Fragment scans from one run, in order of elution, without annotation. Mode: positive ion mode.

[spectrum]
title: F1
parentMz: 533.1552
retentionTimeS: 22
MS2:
362.096; 100,
353.091; 45,
272.066; 42,
191.038; 35,
281.071; 25,
200.044; 25,
263.060; 23,
321.049; 17,
344.084; 15,
182.034; 10,
279.038; 10,
363.100; 10,
261.028; 7,
251.059; 6,
354.097; 5,
323.076; 4,
381.070; 4,
242.055; 4,
219.016; 3,
363.062; 3,
302.074; 3,
322.050; 3,
97.030; 3,
254.055; 2,
282.075; 2,
273.070; 2,
209.047; 2,
399.077; 2,
280.041; 2,
91.039; 2,
345.086; 2,
441.095; 2,
170.035; 2

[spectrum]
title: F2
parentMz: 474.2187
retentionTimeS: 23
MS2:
132.101; 100,
145.049; 16,
86.094; 16,
133.101; 14,
163.060; 11,
132.075; 10,
91.042; 5,
183.054; 4,
133.061; 4,
221.012; 4,
208.065; 4,
85.028; 3,
93.043; 3,
245.043; 3,
186.076; 3,
97.044; 3,
244.020; 3,
104.052; 3,
127.035; 3,
209.059; 3,
259.087; 3,
261.037; 3,
265.082; 3,
347.274; 2,
131.030; 2,
134.069; 2,
345.030; 2

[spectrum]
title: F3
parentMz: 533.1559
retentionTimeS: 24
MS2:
362.097; 100,
353.092; 44,
191.039; 42,
272.065; 40,
263.060; 31,
200.044; 28,
281.071; 27,
182.032; 23,
321.051; 19,
344.088; 13,
279.036; 12,
261.028; 12,
363.098; 7,
332.090; 7,
251.059; 6,
363.062; 5,
146.022; 4,
242.052; 4,
423.081; 3,
273.068; 3,
293.073; 3,
236.052; 3,
441.092; 3,
381.071; 3,
254.052; 2,
161.027; 2,
209.046; 2,
322.053; 2,
201.006; 2,
274.055; 2,
173.030; 2,
291.039; 2

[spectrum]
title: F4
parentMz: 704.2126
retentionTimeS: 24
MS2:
365.105; 100,
362.097; 29,
163.060; 11,
366.109; 7,
353.091; 5,
325.114; 5,
145.050; 4,
281.071; 3

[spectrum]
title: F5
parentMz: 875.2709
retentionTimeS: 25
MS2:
362.097; 100,
533.153; 13,
363.100; 10,
533.656; 5,
353.090; 4,
534.157; 2

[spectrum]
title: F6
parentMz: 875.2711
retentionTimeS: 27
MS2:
362.096; 100,
533.153; 14,
363.098; 8,
533.654; 6,
353.091; 5,
534.158; 2,
281.069; 2

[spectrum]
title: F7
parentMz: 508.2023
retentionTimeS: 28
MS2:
120.081; 100,
166.086; 65,
365.102; 20,
121.083; 8,
167.088; 4,
145.050; 4,
138.053; 4,
149.057; 4,
163.061; 4,
131.049; 3,
204.087; 3,
182.037; 2

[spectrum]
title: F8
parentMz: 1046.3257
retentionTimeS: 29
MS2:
362.097; 100,
533.155; 41,
533.655; 17,
365.104; 16,
363.101; 11,
325.115; 10,
534.157; 5,
163.060; 5,
343.123; 3,
360.143; 3,
535.154; 3,
353.099; 2

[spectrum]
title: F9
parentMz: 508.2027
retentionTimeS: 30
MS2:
120.081; 100,
166.087; 59,
365.106; 15,
131.050; 8,
121.083; 7,
167.090; 6,
149.059; 5,
145.048; 3,
103.054; 3

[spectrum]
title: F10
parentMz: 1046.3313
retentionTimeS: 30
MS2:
362.097; 100,
533.155; 41,
533.655; 19,
365.106; 15,
363.099; 7,
325.116; 6,
163.058; 5,
534.156; 4,
343.122; 4,
364.096; 2,
534.660; 2,
353.094; 2

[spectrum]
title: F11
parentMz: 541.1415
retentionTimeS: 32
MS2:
277.003; 100,
397.044; 50,
216.977; 22,
295.007; 21,
365.101; 20,
349.023; 18,
234.992; 18,
145.049; 17,
337.017; 16,
379.031; 14,
85.028; 13,
398.039; 12,
260.999; 11,
278.007; 9,
457.064; 9,
275.003; 9,
289.059; 9,
210.967; 7,
91.037; 7,
373.043; 7,
97.027; 7,
127.073; 7,
169.010; 6,
300.993; 6,
259.734; 6,
260.049; 6,
279.040; 6,
296.016; 6,
344.025; 6,
361.075; 6,
277.103; 6,
256.972; 6,
266.995; 5,
313.062; 5,
258.992; 5,
335.022; 5

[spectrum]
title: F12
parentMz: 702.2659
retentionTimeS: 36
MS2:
362.097; 100,
163.061; 33,
325.113; 17,
365.106; 15,
145.050; 14,
353.091; 13,
272.066; 10,
263.059; 7,
343.120; 5,
281.071; 4,
127.038; 4,
363.102; 3,
200.045; 3,
354.090; 3,
91.040; 3,
344.090; 3,
191.036; 2

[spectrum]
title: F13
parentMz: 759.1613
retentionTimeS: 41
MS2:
483.106; 100,
321.047; 52,
603.138; 49,
279.041; 40,
417.051; 33,
435.058; 32,
261.029; 29,
419.044; 27,
604.146; 21,
322.055; 20,
436.069; 13,
441.093; 13,
393.073; 12,
485.109; 11,
255.060; 11,
418.047; 11,
421.039; 10,
280.036; 10,
479.048; 10,
283.116; 8,
428.014; 8,
363.050; 8,
357.951; 8,
437.049; 7,
601.061; 7,
574.610; 7,
295.971; 7,
365.104; 7,
207.035; 7,
363.102; 6,
484.140; 6,
267.319; 6,
342.030; 6,
484.100; 6,
273.027; 6,
362.107; 6

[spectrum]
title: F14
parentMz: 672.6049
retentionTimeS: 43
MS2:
362.096; 100,
353.090; 31,
272.065; 28,
263.058; 24,
200.041; 22,
281.075; 16,
279.038; 15,
622.025; 15,
365.105; 14,
182.033; 13,
321.046; 13,
191.038; 12,
261.030; 11,
269.018; 10,
354.106; 9,
460.080; 8,
519.582; 8,
236.994; 8,
329.020; 7,
375.964; 7,
237.031; 7,
97.028; 7,
437.535; 7,
394.034; 7,
264.066; 7,
303.005; 7,
435.050; 7,
482.353; 6,
363.034; 6,
251.053; 6,
227.010; 6,
275.002; 6,
318.995; 6,
189.008; 6,
328.065; 6,
525.061; 6

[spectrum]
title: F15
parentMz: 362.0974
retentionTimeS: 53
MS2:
219.022; 100,
261.032; 92,
145.050; 83,
163.073; 81,
98.975; 74,
85.048; 69,
191.164; 65,
279.038; 56,
347.097; 55,
191.038; 51,
237.119; 48,
106.043; 47,
161.025; 46,
265.013; 46,
177.002; 46,
143.024; 43,
262.032; 41,
91.037; 39,
143.003; 39,
189.015; 37,
319.057; 36,
284.036; 36,
304.028; 35

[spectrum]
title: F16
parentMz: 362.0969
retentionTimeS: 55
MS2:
272.059; 100,
191.040; 67,
279.034; 65,
127.036; 60,
229.072; 56,
182.029; 48,
105.038; 42,
221.951; 42,
305.076; 40,
182.994; 35,
277.155; 34,
143.017; 33,
176.975; 33,
275.153; 33,
336.220; 33,
215.069; 32,
341.238; 30,
263.066; 28

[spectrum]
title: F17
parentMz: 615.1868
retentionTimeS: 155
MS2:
337.104; 100,
301.073; 18,
338.108; 15,
339.110; 3,
587.040; 3,
516.533; 3,
352.030; 2,
341.134; 2,
530.956; 2,
428.411; 2

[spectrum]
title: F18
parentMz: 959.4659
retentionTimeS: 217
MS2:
286.176; 100,
183.148; 30,
211.143; 26,
287.179; 19,
385.245; 8,
212.146; 6,
189.121; 5,
858.909; 4,
859.415; 4,
858.413; 3,
830.378; 3,
859.667; 3,
788.133; 3,
401.239; 3,
157.059; 3,
763.860; 3,
859.171; 3,
667.302; 2,
693.266; 2,
912.690; 2,
242.165; 2,
788.879; 2,
169.176; 2

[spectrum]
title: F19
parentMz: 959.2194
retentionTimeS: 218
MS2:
286.176; 100,
183.148; 30,
211.143; 26,
287.183; 19,
385.249; 12,
171.112; 8,
337.104; 7,
764.679; 6,
184.149; 6,
729.362; 6,
189.119; 5,
738.373; 5,
259.107; 5,
138.058; 5,
542.380; 5,
826.701; 4,
645.033; 4,
449.422; 4,
696.948; 4,
659.027; 4,
282.217; 4,
556.210; 4,
125.070; 4,
808.017; 4,
858.650; 4,
287.232; 4,
794.742; 4,
859.408; 4,
887.688; 4

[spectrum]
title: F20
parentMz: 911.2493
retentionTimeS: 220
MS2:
286.175; 100,
233.168; 17,
211.142; 17,
287.176; 13,
183.151; 12,
261.166; 11,
189.121; 8,
120.081; 7,
234.165; 4,
202.086; 4,
811.726; 4,
386.248; 4,
240.135; 4,
883.088; 4,
814.388; 3,
350.706; 3,
773.944; 3,
875.010; 3,
688.382; 3,
799.626; 3,
385.247; 2,
799.716; 2,
889.099; 2,
860.410; 2,
544.744; 2,
646.543; 2,
831.578; 2,
332.199; 2,
303.131; 2,
173.113; 2

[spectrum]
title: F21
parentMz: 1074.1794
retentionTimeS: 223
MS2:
286.176; 100,
287.180; 29,
211.146; 24,
940.102; 16,
979.456; 14,
189.124; 14,
868.720; 13,
902.056; 12,
979.109; 12,
801.264; 8,
908.115; 7,
385.252; 7,
630.292; 7,
902.436; 7,
774.651; 7,
812.706; 7,
645.306; 7,
846.032; 7,
896.033; 6,
519.755; 6,
378.679; 6,
869.379; 6,
979.805; 6,
476.301; 6,
166.089; 6,
513.760; 6,
686.410; 6,
909.375; 6,
940.739; 6,
522.832; 6,
945.794; 6,
946.776; 6,
500.311; 6,
813.023; 5,
228.069; 5,
133.059; 5

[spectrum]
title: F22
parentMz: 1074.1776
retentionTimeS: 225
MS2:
286.175; 100,
183.151; 44,
287.184; 28,
211.144; 24,
979.122; 11,
940.042; 11,
979.485; 10,
133.058; 10,
868.702; 9,
978.777; 9,
385.253; 9,
214.089; 9,
132.985; 9,
442.693; 8,
169.133; 8,
225.103; 8,
777.381; 7,
874.805; 7,
1061.827; 7,
939.769; 7,
1016.542; 7,
882.065; 7,
892.782; 7,
498.335; 6,
945.762; 6,
940.452; 6,
215.138; 6,
775.331; 6,
270.147; 6,
876.414; 6,
902.385; 6,
286.141; 6,
643.998; 6,
630.011; 6,
168.066; 6,
383.909; 6

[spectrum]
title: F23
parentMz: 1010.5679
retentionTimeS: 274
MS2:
325.187; 100,
197.128; 83,
205.118; 72,
169.130; 63,
298.178; 59,
280.165; 55,
396.224; 53,
572.327; 53,
862.477; 49,
448.226; 44,
509.312; 44,
230.111; 42,
143.117; 40,
729.404; 35,
666.354; 34,
426.236; 34,
268.164; 33,
933.514; 32,
171.111; 32,
211.145; 31,
572.824; 29,
282.180; 29,
456.277; 29,
636.356; 29,
408.219; 28,
679.413; 28,
622.394; 27,
615.363; 27,
784.940; 27,
101.072; 27,
136.074; 26,
566.323; 25,
485.235; 24,
730.408; 23,
464.221; 22,
413.730; 21

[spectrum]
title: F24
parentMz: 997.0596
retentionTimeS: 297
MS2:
226.118; 100,
183.149; 48,
211.143; 26,
410.241; 25,
323.172; 24,
453.242; 23,
473.241; 21,
716.358; 18,
566.333; 18,
511.281; 16,
198.121; 16,
436.251; 15,
282.183; 15,
688.364; 14,
630.329; 14,
227.105; 14,
200.141; 14,
533.300; 14,
120.079; 14,
115.088; 13,
472.279; 13,
226.153; 13,
629.319; 13,
677.398; 13,
625.373; 12,
327.164; 12,
228.138; 12,
367.237; 11,
697.370; 11,
465.219; 11,
422.239; 11,
572.328; 11,
397.219; 11,
212.147; 10,
340.170; 10,
624.360; 10

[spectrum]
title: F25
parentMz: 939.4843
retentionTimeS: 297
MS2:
226.118; 100,
183.151; 90,
211.144; 64,
323.172; 38,
511.287; 32,
110.073; 31,
453.240; 28,
198.124; 27,
226.154; 27,
436.256; 24,
354.179; 24,
379.169; 23,
115.085; 23,
862.492; 22,
327.167; 22,
624.363; 21,
473.242; 20,
598.304; 19,
227.120; 18,
422.241; 18,
356.195; 18,
309.161; 18,
136.075; 17,
120.079; 17,
676.348; 17,
470.244; 16,
410.236; 14,
325.189; 14,
698.350; 14,
169.133; 14,
138.056; 14,
308.198; 14,
379.234; 14,
252.111; 13,
129.100; 13,
245.126; 13

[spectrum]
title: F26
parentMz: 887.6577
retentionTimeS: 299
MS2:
226.118; 100,
211.144; 51,
183.149; 46,
323.170; 26,
198.124; 25,
227.102; 22,
136.075; 21,
716.354; 20,
169.132; 19,
453.247; 19,
245.127; 18,
340.163; 18,
339.199; 18,
354.180; 18,
226.155; 17,
115.086; 17,
318.146; 17,
268.166; 16,
110.071; 15,
578.300; 15,
436.255; 14,
217.133; 14,
261.123; 14,
629.323; 14,
327.166; 13,
500.276; 13,
101.072; 12,
199.110; 12,
511.287; 12,
507.225; 11,
698.347; 11,
233.129; 11,
677.396; 11,
169.096; 10,
260.107; 10,
367.236; 10

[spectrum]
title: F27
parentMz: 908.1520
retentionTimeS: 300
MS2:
226.118; 100,
183.149; 47,
211.143; 31,
354.177; 26,
198.124; 21,
323.172; 20,
136.074; 19,
115.087; 18,
268.165; 16,
436.259; 15,
511.290; 15,
624.369; 14,
129.101; 13,
324.227; 13,
507.223; 13,
197.127; 13,
339.206; 13,
261.121; 12,
340.160; 12,
453.240; 12,
226.154; 12,
217.136; 12,
578.326; 12,
227.118; 12,
243.143; 12,
245.125; 11,
410.236; 11,
184.150; 11,
110.072; 11,
598.309; 11,
212.142; 11,
470.243; 10,
233.133; 10,
776.452; 10,
120.077; 10,
327.165; 10

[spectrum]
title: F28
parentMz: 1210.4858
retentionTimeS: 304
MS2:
226.119; 100,
211.143; 48,
436.256; 46,
183.147; 44,
367.232; 36,
217.135; 32,
198.122; 32,
318.151; 30,
268.164; 28,
598.301; 27,
566.328; 26,
115.086; 25,
1143.635; 25,
323.171; 24,
437.253; 23,
480.323; 22,
1059.609; 21,
327.167; 20,
487.288; 20,
599.303; 20,
636.304; 20,
230.116; 19,
471.247; 19,
410.233; 19,
339.200; 17,
341.172; 17,
615.365; 16,
624.366; 16,
286.174; 16,
776.473; 16,
875.490; 16,
581.269; 16,
578.297; 15,
340.172; 15,
205.118; 15,
354.174; 15

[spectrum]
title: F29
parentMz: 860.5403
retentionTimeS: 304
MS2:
226.117; 100,
183.148; 51,
211.142; 39,
354.178; 29,
323.172; 25,
507.224; 24,
640.369; 20,
217.133; 18,
110.072; 17,
339.203; 15,
226.155; 15,
327.165; 14,
198.123; 14,
753.438; 14,
212.142; 12,
598.311; 12,
129.102; 11,
512.293; 11,
169.131; 11,
453.248; 11,
624.370; 11,
197.128; 11,
252.108; 11,
245.128; 10,
604.332; 10,
697.366; 10,
583.836; 10,
181.096; 10,
436.254; 10,
120.079; 9,
397.219; 9,
408.258; 9,
115.088; 9,
396.220; 9,
444.238; 9,
261.126; 9

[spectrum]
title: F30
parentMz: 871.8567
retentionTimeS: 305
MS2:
226.118; 100,
211.143; 48,
183.149; 48,
198.124; 30,
129.103; 21,
339.203; 21,
323.169; 19,
120.082; 17,
136.075; 14,
408.252; 14,
578.296; 13,
340.162; 13,
480.317; 13,
354.180; 13,
233.125; 13,
197.130; 12,
624.367; 12,
268.162; 12,
217.133; 12,
410.236; 11,
169.095; 11,
227.113; 11,
240.134; 11,
169.133; 10,
115.085; 10,
245.126; 10,
598.301; 9,
199.107; 9,
342.185; 9,
110.068; 9,
324.231; 9,
484.263; 9,
282.179; 8,
200.139; 8,
677.398; 8,
280.168; 8

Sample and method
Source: Homo sapiens
Instrument: maXis
Method: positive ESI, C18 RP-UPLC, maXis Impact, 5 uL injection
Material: breast milk
Clinical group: healthy
Extract: methanol-water (4:1)
MassIVE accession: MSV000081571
